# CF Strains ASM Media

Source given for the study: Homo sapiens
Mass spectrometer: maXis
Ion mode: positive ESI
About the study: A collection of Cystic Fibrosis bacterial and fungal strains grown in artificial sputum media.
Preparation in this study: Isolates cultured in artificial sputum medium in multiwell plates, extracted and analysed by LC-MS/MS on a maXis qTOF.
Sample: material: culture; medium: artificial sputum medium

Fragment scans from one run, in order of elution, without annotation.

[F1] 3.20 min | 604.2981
'604.300': 273
'489.228': 401
'461.248': 196
'453.726': 202
'385.239': 199
'342.189': 194
'326.187': 257
'261.122': 1000
'233.137': 239
'227.107': 255
'217.117': 573
'203.103': 236
'200.188': 355
'198.150': 207
'171.114': 323
'155.083': 323
'127.088': 337
'86.099': 207

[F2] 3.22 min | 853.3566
'853.351': 177
'773.883': 150
'707.313': 137
'644.347': 157
'643.318': 163
'608.337': 179
'576.615': 143
'438.236': 146
'413.216': 163
'408.186': 205
'407.194': 1000
'368.202': 137
'341.215': 163
'286.200': 135
'247.099': 146
'230.131': 135
'168.071': 139
'155.084': 161

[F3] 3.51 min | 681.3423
'568.270': 216
'455.288': 170
'449.202': 179
'362.211': 244
'357.219': 195
'356.223': 287
'336.122': 162
'329.179': 209
'284.194': 310
'243.138': 483
'230.114': 1000
'227.175': 290
'215.135': 168
'205.102': 156
'199.178': 423
'193.100': 244
'169.136': 191
'136.081': 261

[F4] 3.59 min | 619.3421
'558.010': 707
'540.004': 793
'477.988': 467
'475.994': 533
'412.223': 447
'395.944': 447
'393.970': 567
'392.220': 606
'337.155': 447
'286.957': 467
'264.147': 560
'261.120': 467
'230.158': 813
'229.154': 1000
'228.134': 653
'183.153': 453
'136.079': 500
'123.996': 507

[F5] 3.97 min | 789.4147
'789.417': 1000
'771.409': 197
'719.390': 166
'718.391': 172
'715.404': 281
'686.406': 195
'621.321': 180
'601.298': 241
'573.298': 518
'555.306': 247
'530.273': 184
'431.191': 335
'417.174': 216
'360.151': 187
'334.175': 191
'287.143': 205
'169.096': 168
'141.107': 245

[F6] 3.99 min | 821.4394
'821.436': 360
'656.357': 276
'543.278': 338
'528.307': 151
'526.250': 172
'525.267': 246
'516.283': 144
'444.216': 346
'427.177': 228
'416.218': 166
'358.177': 154
'332.121': 153
'331.124': 1000
'299.218': 213
'229.120': 168
'216.098': 292
'213.160': 139
'185.165': 233

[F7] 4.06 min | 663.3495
'466.217': 238
'465.211': 223
'386.109': 149
'357.215': 159
'303.155': 367
'302.152': 1000
'223.102': 153
'173.131': 151
'173.088': 161
'171.151': 342
'159.125': 151
'159.090': 236
'147.073': 151
'145.064': 146
'143.084': 153
'136.076': 146
'120.079': 170
'86.066': 174

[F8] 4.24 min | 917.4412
'913.467': 807
'907.769': 807
'886.342': 771
'862.659': 832
'792.369': 879
'664.295': 771
'632.334': 747
'605.146': 711
'557.798': 771
'529.253': 1000
'518.266': 675
'513.778': 747
'489.199': 650
'360.202': 699
'263.118': 759
'221.106': 771
'143.122': 663
'86.095': 759

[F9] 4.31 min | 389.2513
'389.252': 1000
'387.271': 94
'380.153': 89
'301.188': 77
'274.107': 78
'271.038': 89
'270.191': 112
'261.107': 96
'255.014': 83
'251.154': 99
'229.155': 107
'202.113': 96
'196.107': 96
'181.096': 115
'173.943': 118
'143.117': 94
'110.059': 128
'86.064': 81

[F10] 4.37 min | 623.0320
'623.030': 1000
'558.017': 136
'540.005': 614
'488.790': 130
'477.990': 364
'475.990': 232
'455.988': 207
'437.026': 146
'415.974': 142
'364.155': 130
'331.951': 230
'289.944': 356
'267.941': 140
'244.103': 130
'229.164': 165
'188.075': 134
'131.933': 132
'86.099': 171

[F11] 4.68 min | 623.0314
'623.031': 866
'559.031': 204
'558.021': 213
'540.007': 1000
'499.057': 229
'477.983': 325
'475.998': 554
'455.996': 567
'416.971': 204
'413.997': 293
'405.839': 232
'373.244': 213
'351.953': 232
'288.921': 194
'268.932': 207
'199.100': 188
'183.151': 210
'167.065': 194

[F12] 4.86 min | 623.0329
'623.032': 1000
'540.484': 204
'540.005': 832
'511.128': 182
'477.991': 399
'476.003': 190
'455.980': 242
'452.060': 174
'450.455': 171
'415.980': 215
'394.700': 182
'393.963': 284
'359.042': 176
'353.971': 165
'331.127': 300
'289.943': 174
'274.127': 185
'168.004': 174

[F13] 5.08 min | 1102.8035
'1045.518': 59
'578.894': 61
'565.900': 263
'564.895': 458
'563.901': 242
'562.894': 1000
'561.905': 115
'560.899': 366
'554.404': 68
'544.911': 103
'543.916': 274
'542.910': 260
'541.915': 195
'540.914': 419
'539.922': 70
'538.911': 79
'484.937': 66
'343.193': 59

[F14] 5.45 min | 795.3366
'768.452': 105
'701.827': 126
'645.044': 105
'610.282': 132
'607.716': 135
'451.312': 107
'412.207': 107
'411.275': 126
'410.165': 445
'409.162': 1000
'387.169': 116
'365.272': 142
'344.775': 139
'284.873': 114
'186.125': 126
'127.038': 103
'122.071': 160
'106.071': 110

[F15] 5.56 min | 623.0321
'623.034': 615
'621.418': 852
'558.010': 493
'540.006': 1000
'477.990': 445
'477.109': 296
'474.421': 289
'437.875': 230
'415.972': 374
'393.967': 359
'380.727': 311
'356.961': 230
'349.973': 300
'333.014': 278
'331.955': 326
'310.032': 256
'292.927': 326
'291.940': 252

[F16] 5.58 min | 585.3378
'585.342': 203
'405.199': 129
'372.218': 141
'371.220': 406
'356.924': 118
'336.936': 183
'326.196': 125
'324.221': 201
'262.970': 116
'242.138': 129
'217.124': 185
'216.124': 1000
'202.111': 315
'159.066': 229
'123.119': 540
'99.893': 118
'87.046': 120
'54.044': 163

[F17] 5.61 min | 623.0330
'623.030': 577
'621.417': 1000
'563.385': 143
'541.016': 152
'540.005': 425
'514.874': 135
'477.987': 177
'475.995': 259
'445.140': 139
'421.223': 169
'412.090': 135
'410.268': 173
'409.165': 284
'392.173': 128
'373.961': 171
'309.976': 135
'164.929': 130
'115.963': 145

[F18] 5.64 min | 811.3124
'427.139': 132
'426.141': 274
'425.136': 1000
'410.161': 106
'409.160': 185

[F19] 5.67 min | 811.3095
'427.139': 129
'426.139': 270
'425.137': 1000
'409.162': 89

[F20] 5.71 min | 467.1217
'465.274': 146
'410.167': 232
'409.164': 1000
'393.208': 158
'351.212': 107
'329.173': 100
'327.052': 130
'326.151': 114
'317.199': 114
'276.918': 100
'223.099': 104
'217.045': 158
'202.098': 121
'197.094': 125
'164.937': 114
'131.007': 174
'124.992': 155
'123.086': 107

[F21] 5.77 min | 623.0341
'623.031': 1000
'619.405': 169
'558.022': 708
'544.322': 210
'540.003': 590
'525.127': 216
'475.993': 172
'415.971': 265
'413.979': 191
'373.947': 172
'349.966': 224
'331.954': 178
'291.942': 169
'282.284': 350
'248.922': 183
'204.977': 167
'115.038': 167
'105.987': 178

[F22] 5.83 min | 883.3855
'582.258': 54
'483.216': 48
'457.893': 53
'455.194': 105
'454.196': 347
'453.255': 62
'453.247': 60
'453.188': 1000
'439.302': 59
'408.156': 48
'385.235': 48
'371.184': 55
'364.911': 52
'350.140': 57
'331.094': 48
'308.190': 65
'151.009': 54
'133.072': 67

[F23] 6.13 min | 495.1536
'439.195': 149
'438.198': 282
'437.192': 1000
'353.265': 71
'335.300': 73
'333.135': 76
'301.247': 67
'292.167': 76
'281.073': 92
'278.289': 73
'228.179': 84
'227.054': 76
'221.949': 97
'200.165': 111
'184.072': 115
'125.001': 80
'123.119': 156
'120.096': 90

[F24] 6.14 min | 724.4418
'639.006': 86
'543.279': 83
'513.333': 76
'511.124': 110
'487.171': 75
'439.201': 206
'438.250': 71
'437.194': 1000
'366.200': 67
'314.356': 94
'312.206': 67
'310.242': 82
'222.889': 68
'215.120': 90
'161.127': 72
'147.044': 70
'129.121': 67
'111.117': 72

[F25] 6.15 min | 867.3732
'456.164': 44
'455.245': 42
'455.172': 151
'454.264': 53
'454.169': 247
'453.251': 61
'453.167': 1000
'437.192': 78
'164.921': 45

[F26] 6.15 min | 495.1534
'439.201': 111
'438.192': 338
'437.194': 1000
'437.126': 107
'436.453': 124
'366.146': 105
'308.944': 97
'282.901': 137
'251.065': 111
'243.029': 97
'217.037': 101
'206.959': 97
'205.042': 109
'199.221': 132
'186.920': 97
'184.076': 156
'177.108': 109
'172.998': 111

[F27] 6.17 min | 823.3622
'766.547': 52
'750.566': 53
'640.594': 53
'557.328': 55
'475.053': 75
'440.196': 139
'439.188': 137
'438.196': 226
'437.194': 1000
'436.105': 68
'411.170': 61
'409.169': 91
'407.290': 69
'274.821': 77
'264.274': 51
'188.959': 61
'149.093': 50
'79.926': 65

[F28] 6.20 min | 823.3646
'706.992': 102
'632.655': 94
'511.920': 100
'439.203': 111
'438.479': 105
'438.197': 124
'437.195': 1000
'411.340': 92
'369.249': 94
'361.869': 96
'352.876': 104
'348.933': 94
'342.951': 91
'311.167': 87
'254.117': 102
'235.015': 94
'183.123': 118
'118.997': 115

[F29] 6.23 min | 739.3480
'737.508': 393
'722.168': 115
'464.270': 107
'438.193': 222
'437.195': 1000
'436.989': 131
'325.204': 111
'324.150': 226
'297.021': 113
'247.072': 121
'186.168': 105
'155.007': 113
'140.118': 137
'136.075': 117
'129.105': 117
'120.087': 127
'118.992': 105
'64.976': 181

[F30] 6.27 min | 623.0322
'623.030': 1000
'558.019': 253
'544.424': 203
'542.010': 233
'540.008': 483
'538.001': 203
'478.991': 193
'475.999': 307
'395.016': 199
'393.968': 334
'372.971': 203
'341.403': 226
'329.956': 193
'289.948': 216
'277.348': 209
'152.997': 213
'128.984': 203
'123.042': 196

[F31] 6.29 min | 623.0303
'623.032': 938
'558.009': 309
'540.007': 1000
'496.029': 640
'455.986': 562
'436.964': 387
'436.159': 393
'415.970': 505
'379.204': 309
'373.970': 354
'366.447': 337
'353.963': 331
'289.005': 360
'284.025': 309
'269.936': 376
'204.093': 432
'195.774': 354
'138.925': 365

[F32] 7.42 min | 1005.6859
'811.604': 113
'675.324': 124
'604.315': 146
'547.366': 175
'546.363': 106
'526.382': 190
'525.505': 111
'525.383': 487
'524.446': 135
'524.368': 1000
'524.275': 104
'506.353': 117
'491.682': 115
'458.221': 104
'411.981': 115
'244.097': 128
'172.917': 139
'104.109': 104

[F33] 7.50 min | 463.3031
'463.304': 1000
'461.323': 107
'378.191': 90
'377.190': 119
'353.203': 98
'269.016': 88
'252.153': 90
'166.098': 82
'164.929': 93
'161.019': 76
'156.996': 76
'155.010': 100
'145.964': 80
'127.037': 127
'110.070': 80
'98.096': 79
'97.106': 76
'93.070': 127

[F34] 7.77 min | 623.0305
'623.030': 745
'607.745': 320
'541.006': 445
'540.010': 1000
'477.982': 380
'475.988': 315
'468.916': 300
'411.985': 315
'393.977': 275
'321.233': 295
'311.991': 310
'297.165': 270
'269.937': 290
'264.267': 315
'215.061': 295
'184.979': 270
'184.076': 305
'104.111': 315

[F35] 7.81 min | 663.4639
'663.462': 1000
'661.422': 118
'551.373': 108
'551.341': 166
'539.236': 187
'495.261': 118
'490.096': 133
'377.016': 141
'366.290': 172
'321.239': 102
'280.269': 151
'264.261': 114
'254.819': 125
'219.138': 104
'186.078': 166
'184.072': 216
'138.906': 114
'89.064': 131

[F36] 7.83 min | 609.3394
'609.338': 1000
'575.437': 79
'535.371': 81
'464.982': 101
'425.399': 156
'364.345': 88
'351.257': 81
'343.223': 91
'341.303': 93
'324.290': 84
'321.244': 78
'243.017': 76
'217.133': 76
'186.016': 89
'184.094': 109
'184.071': 81
'166.126': 79
'151.148': 108

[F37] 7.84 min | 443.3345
'443.335': 1000
'433.932': 136
'430.333': 132
'340.364': 101
'340.322': 181
'301.288': 107
'301.212': 110
'283.265': 302
'185.079': 114
'174.074': 107
'168.079': 128
'163.012': 121
'157.108': 145
'137.134': 152
'125.134': 103
'123.114': 114
'102.107': 116
'86.101': 148

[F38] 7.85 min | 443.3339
'443.333': 1000
'440.415': 95
'423.392': 117
'398.099': 109
'384.342': 91
'368.382': 87
'351.134': 93
'341.320': 115
'340.316': 266
'302.300': 147
'256.225': 87
'240.030': 99
'233.181': 115
'227.899': 101
'191.019': 145
'182.092': 91
'153.092': 105
'142.948': 143

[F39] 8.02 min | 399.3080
'399.307': 1000
'355.981': 95
'343.252': 90
'311.226': 62
'296.288': 72
'268.974': 89
'245.225': 78
'237.925': 100
'224.023': 75
'217.165': 93
'213.162': 65
'197.018': 69
'191.109': 72
'184.076': 347
'175.116': 106
'175.077': 83
'123.081': 79
'121.100': 61

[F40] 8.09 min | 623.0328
'623.027': 1000
'617.619': 324
'560.523': 329
'540.004': 704
'535.871': 329
'520.009': 318
'506.947': 324
'477.985': 591
'455.984': 381
'439.403': 341
'415.976': 352
'332.945': 318
'305.029': 375
'289.951': 324
'266.271': 363
'243.122': 341
'178.941': 392
'148.983': 369

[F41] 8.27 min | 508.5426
'508.543': 1000
'495.414': 140
'479.392': 145
'417.328': 181
'390.258': 169
'353.261': 163
'345.211': 160
'322.132': 154
'284.290': 160
'270.312': 246
'256.265': 344
'229.068': 163
'184.070': 193
'177.122': 136
'171.147': 157
'161.125': 163
'150.053': 142
'102.091': 154

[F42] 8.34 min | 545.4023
'545.402': 1000
'531.524': 112
'525.341': 112
'522.607': 98
'464.241': 145
'462.880': 103
'430.969': 107
'417.357': 107
'374.212': 147
'313.046': 105
'299.201': 114
'275.244': 130
'275.013': 98
'209.124': 158
'195.001': 103
'184.075': 254
'142.944': 114
'107.085': 166

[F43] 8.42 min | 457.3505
'457.349': 1000
'437.887': 107
'382.358': 96
'301.157': 131
'214.171': 118
'210.091': 118
'197.083': 98
'185.088': 142
'184.890': 142
'169.101': 101
'158.098': 149
'146.062': 109
'144.082': 129
'130.069': 162
'121.065': 127
'118.075': 179
'106.071': 107
'58.017': 118

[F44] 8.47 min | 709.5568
'521.430': 88
'382.310': 111
'380.289': 349
'379.330': 113
'379.281': 902
'378.340': 88
'378.296': 120
'356.721': 96
'354.267': 585
'353.266': 1000
'352.253': 96
'308.134': 83
'218.924': 90
'185.076': 140
'184.073': 359
'132.017': 86
'124.999': 93
'74.005': 85

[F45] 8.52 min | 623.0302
'623.032': 1000
'620.459': 466
'558.010': 789
'540.005': 834
'477.993': 902
'440.416': 451
'439.415': 677
'327.952': 444
'325.311': 602
'311.949': 504
'296.169': 421
'291.189': 459
'283.305': 444
'221.878': 451
'184.072': 812
'141.162': 556
'139.153': 647
'138.139': 429

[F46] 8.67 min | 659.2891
'659.293': 1000
'640.304': 97
'639.514': 74
'617.592': 83
'585.284': 73
'542.571': 83
'529.121': 84
'525.966': 91
'520.478': 80
'398.906': 96
'355.181': 84
'337.021': 73
'200.990': 76
'167.086': 86
'162.055': 87
'138.053': 142
'136.066': 72
'135.119': 111

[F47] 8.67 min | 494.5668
'494.565': 1000
'366.238': 47
'364.156': 58
'361.283': 49
'317.918': 60
'304.992': 48
'270.332': 58
'260.244': 48
'242.294': 72
'242.254': 128
'225.228': 45
'195.988': 52
'184.070': 49
'177.130': 45
'161.037': 75
'157.098': 50
'111.082': 65
'85.104': 55

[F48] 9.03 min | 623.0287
'623.033': 608
'540.009': 784
'477.987': 316
'475.980': 287
'465.188': 320
'463.308': 311
'455.978': 273
'441.359': 277
'395.961': 263
'384.748': 287
'313.947': 273
'282.271': 421
'269.943': 268
'264.268': 1000
'250.253': 297
'249.041': 325
'152.098': 301
'151.151': 273

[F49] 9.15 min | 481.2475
'481.247': 1000
'479.343': 100
'426.198': 86
'425.181': 235
'399.747': 89
'389.264': 84
'327.293': 130
'295.263': 91
'284.293': 96
'275.079': 154
'267.275': 95
'264.261': 93
'251.128': 89
'225.944': 81
'125.095': 98
'123.123': 82
'107.085': 119
'85.102': 123

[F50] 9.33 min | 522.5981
'522.599': 1000
'520.581': 120
'479.263': 115
'478.740': 127
'474.521': 120
'407.307': 130
'352.283': 159
'270.329': 151
'269.102': 144
'237.144': 139
'229.270': 168
'184.075': 195
'163.150': 135
'163.079': 132
'135.121': 127
'127.146': 156
'95.089': 135
'87.046': 118

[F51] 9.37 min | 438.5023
'438.502': 1000
'436.491': 101
'436.391': 220
'365.162': 108
'351.217': 112
'327.310': 110
'326.320': 101
'303.300': 156
'284.307': 112
'281.310': 124
'256.875': 103
'243.123': 124
'214.258': 144
'210.997': 124
'204.980': 98
'196.127': 124
'150.063': 126
'117.141': 121

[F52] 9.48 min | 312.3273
'312.326': 1000
'296.169': 113
'271.281': 104
'246.113': 65
'203.123': 106
'186.103': 108
'136.971': 142
'135.049': 160
'109.065': 106
'97.102': 172
'46.931': 120

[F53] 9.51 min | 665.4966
'665.493': 1000
'651.264': 113
'607.388': 117
'604.946': 137
'495.267': 210
'439.207': 226
'337.290': 117
'274.212': 125
'264.264': 212
'239.144': 117
'236.926': 115
'217.201': 146
'211.089': 143
'185.133': 141
'153.095': 152
'127.108': 119
'126.059': 206
'108.087': 131

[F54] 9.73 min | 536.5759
'536.578': 1000
'420.351': 130
'375.894': 143
'311.300': 138
'302.310': 132
'283.277': 179
'282.338': 185
'282.281': 540
'268.977': 125
'264.269': 353
'261.213': 161
'252.122': 150
'251.046': 132
'225.165': 141
'185.889': 127
'171.082': 134
'103.864': 176
'83.095': 127

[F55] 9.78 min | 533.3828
'533.383': 97
'531.416': 62
'531.338': 121
'496.305': 208
'495.300': 1000
'473.317': 128
'418.257': 220
'417.256': 415
'403.324': 65
'363.172': 68
'362.196': 72
'361.193': 452
'305.196': 59
'305.128': 226
'282.282': 95
'203.193': 75
'203.165': 77
'109.104': 94

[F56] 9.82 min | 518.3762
'516.384': 193
'516.367': 109
'516.358': 101
'515.357': 275
'474.314': 101
'467.476': 106
'418.268': 146
'417.254': 307
'362.195': 268
'361.193': 1000
'319.778': 107
'316.152': 94
'305.136': 228
'270.329': 97
'249.075': 122
'237.073': 107
'124.091': 107
'95.089': 87

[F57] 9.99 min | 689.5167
'689.518': 1000
'686.437': 197
'657.454': 126
'564.996': 131
'552.353': 131
'549.494': 133
'547.546': 143
'485.431': 128
'473.427': 143
'461.368': 131
'380.247': 140
'356.103': 128
'352.216': 128
'204.898': 116
'184.073': 297
'157.123': 124
'123.115': 140
'89.061': 135

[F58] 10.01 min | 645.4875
'645.491': 1000
'643.525': 184
'643.298': 110
'589.309': 122
'555.501': 103
'504.399': 134
'433.125': 120
'365.256': 107
'297.285': 103
'260.231': 103
'247.240': 101
'237.116': 128
'233.223': 107
'217.189': 136
'157.125': 238
'140.073': 120
'132.092': 153
'107.085': 114

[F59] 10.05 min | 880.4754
'880.488': 286
'878.684': 126
'877.817': 129
'825.042': 126
'781.552': 126
'762.518': 141
'589.388': 160
'577.520': 208
'540.692': 138
'518.530': 129
'501.325': 136
'354.001': 150
'306.985': 293
'305.981': 1000
'303.987': 153
'265.990': 124
'246.931': 196
'184.080': 148

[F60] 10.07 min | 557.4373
'557.438': 1000
'519.494': 113
'516.982': 92
'467.970': 89
'415.235': 96
'393.331': 97
'374.351': 104
'281.268': 125
'262.168': 96
'254.282': 123
'251.122': 103
'218.142': 104
'177.108': 149
'109.106': 103
'97.100': 91
'87.044': 120
'86.097': 99
'80.948': 91

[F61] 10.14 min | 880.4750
'880.482': 224
'698.548': 132
'550.479': 179
'537.502': 161
'536.506': 1000
'519.501': 348
'506.488': 204
'319.284': 128
'306.985': 200
'305.981': 794
'283.303': 128
'272.262': 152
'264.266': 185
'252.265': 163
'184.071': 132
'146.991': 128
'142.125': 132
'104.107': 148

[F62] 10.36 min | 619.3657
'619.367': 1000
'617.463': 169
'617.397': 169
'615.577': 197
'557.338': 185
'540.006': 329
'475.990': 239
'452.314': 160
'406.268': 174
'399.147': 180
'379.205': 180
'355.379': 183
'310.322': 163
'300.306': 205
'264.276': 388
'247.200': 155
'101.071': 351
'98.105': 155

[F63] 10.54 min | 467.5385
'467.538': 1000
'465.416': 209
'451.465': 136
'426.380': 154
'326.306': 227
'323.366': 186
'322.346': 209
'317.685': 136
'296.840': 125
'291.861': 143
'234.093': 141
'214.212': 173
'208.883': 127
'168.884': 150
'123.119': 145
'109.104': 139
'97.110': 141
'88.943': 145

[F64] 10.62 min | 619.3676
'619.367': 1000
'617.513': 189
'577.002': 134
'560.498': 153
'559.532': 136
'490.303': 129
'475.287': 136
'470.313': 143
'429.702': 136
'414.976': 138
'413.383': 131
'408.386': 129
'362.301': 153
'309.332': 146
'277.216': 134
'264.267': 131
'254.929': 136
'218.921': 155

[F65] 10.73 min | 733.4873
'733.493': 229
'731.490': 202
'730.516': 169
'617.510': 307
'616.505': 184
'615.490': 511
'513.288': 189
'322.228': 149
'235.152': 159
'234.187': 166
'223.171': 156
'206.136': 358
'186.081': 159
'184.076': 1000
'158.131': 154
'157.123': 370
'151.146': 154
'115.078': 166

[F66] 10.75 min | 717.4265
'717.423': 203
'703.415': 358
'702.399': 897
'688.412': 293
'687.410': 173
'670.404': 350
'669.404': 462
'577.519': 292
'575.507': 214
'536.503': 262
'519.497': 215
'518.495': 234
'497.280': 299
'282.281': 199
'264.271': 1000
'253.272': 176
'252.270': 237
'184.081': 223

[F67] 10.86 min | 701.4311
'701.431': 1000
'698.451': 110
'644.349': 67
'643.524': 80
'642.507': 56
'641.508': 105
'600.511': 56
'521.516': 68
'309.326': 53
'264.270': 90
'200.123': 56
'185.096': 53
'184.105': 56
'184.074': 701
'174.158': 56
'87.044': 57
'81.071': 55
'80.977': 57

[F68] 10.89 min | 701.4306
'701.429': 1000
'697.721': 45
'643.528': 45
'641.508': 82
'617.404': 40
'520.507': 55
'394.760': 44
'311.282': 36
'265.270': 53
'264.267': 141
'235.165': 39
'227.201': 36
'196.866': 34
'184.075': 474
'133.879': 36
'117.090': 37
'113.064': 40
'87.044': 33

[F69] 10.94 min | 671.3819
'671.382': 1000
'669.588': 111
'669.473': 105
'669.411': 105
'585.404': 103
'554.414': 105
'520.587': 103
'411.288': 143
'382.409': 126
'331.191': 102
'300.306': 103
'273.298': 118
'216.929': 113
'192.037': 107
'115.969': 102
'101.097': 102
'89.064': 147
'87.043': 120

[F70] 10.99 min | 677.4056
'677.409': 1000
'674.655': 211
'661.458': 152
'617.577': 164
'615.588': 164
'601.641': 152
'440.200': 211
'417.187': 138
'385.740': 132
'382.246': 185
'381.143': 135
'359.148': 155
'264.275': 185
'247.241': 202
'232.017': 141
'206.897': 152
'198.865': 167
'131.085': 167

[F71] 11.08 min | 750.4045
'748.580': 91
'747.493': 227
'713.367': 114
'712.381': 316
'711.379': 731
'710.383': 849
'709.378': 1000
'633.489': 99
'570.512': 113
'556.221': 97
'336.889': 92
'262.181': 123
'240.843': 119
'233.172': 109
'208.906': 101
'203.123': 99
'175.133': 89
'117.087': 126

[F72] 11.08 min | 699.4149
'699.414': 1000
'641.496': 124
'611.023': 114
'545.439': 120
'491.329': 102
'484.287': 148
'433.385': 104
'379.185': 104
'372.963': 112
'335.926': 122
'264.273': 250
'240.125': 130
'209.081': 134
'203.134': 118
'184.073': 455
'184.015': 126
'107.085': 96
'82.941': 108

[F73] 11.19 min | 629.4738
'629.477': 1000
'627.455': 134
'627.394': 87
'535.261': 105
'512.392': 81
'430.086': 84
'417.365': 79
'400.993': 83
'373.240': 133
'373.198': 87
'324.158': 84
'319.231': 102
'291.186': 83
'242.138': 97
'235.213': 95
'227.129': 76
'181.131': 81
'118.070': 110

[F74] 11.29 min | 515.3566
'515.357': 1000
'513.481': 116
'513.384': 100
'512.526': 201
'500.479': 109
'471.352': 96
'469.309': 96
'467.777': 131
'367.239': 157
'358.353': 98
'353.235': 129
'341.230': 120
'283.272': 103
'282.322': 122
'257.273': 107
'256.264': 94
'180.145': 109
'123.117': 96
